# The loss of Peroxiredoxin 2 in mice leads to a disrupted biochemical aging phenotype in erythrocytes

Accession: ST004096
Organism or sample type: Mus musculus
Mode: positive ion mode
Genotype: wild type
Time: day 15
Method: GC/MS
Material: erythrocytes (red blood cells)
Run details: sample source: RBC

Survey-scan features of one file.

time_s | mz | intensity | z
285 | 173.1 | 6.3e4 | -
285 | 242.1 | 6.2e4 | -
285 | 90.1 | 2.6e5 | -
285 | 82.0 | 2.2e5 | -
285 | 80.0 | 1.9e5 | -
285 | 142.2 | 1.7e5 | -
285 | 168.4 | 1.7e5 | -
285 | 66.1 | 1.5e5 | -
285 | 105.2 | 1.3e5 | -
285 | 160.2 | 7.6e4 | -
285 | 94.0 | 7.5e4 | -
285 | 209.2 | 6.9e4 | -
285 | 67.8 | 2.0e5 | -
286 | 218.2 | 1.5e5 | -
286 | 191.2 | 1.7e5 | -
286 | 103.1 | 1.5e5 | -
286 | 133.6 | 6.2e4 | -
286 | 163.2 | 7.7e4 | -
287 | 68.2 | 2.6e5 | -
287 | 101.8 | 7.2e4 | -
287 | 96.1 | 2.1e5 | -
287 | 102.2 | 9.5e4 | -
287 | 184.3 | 6.3e4 | -
288 | 78.2 | 5.9e4 | -
289 | 131.2 | 6.3e4 | -
289 | 119.3 | 7.1e4 | -
289 | 143.1 | 6.7e4 | -
289 | 280.9 | 1.1e5 | -
290 | 130.6 | 6.2e4 | -
291 | 96.7 | 6.9e4 | -
291 | 265.2 | 6.0e4 | -
292 | 76.0 | 2.7e5 | -
292 | 66.2 | 1.3e5 | -
292 | 84.0 | 8.7e4 | -
292 | 90.2 | 7.5e4 | -
292 | 88.3 | 6.5e4 | -
292 | 311.0 | 6.2e4 | -
292 | 89.2 | 2.7e5 | -
292 | 91.0 | 2.6e5 | -
292 | 80.2 | 1.4e5 | -
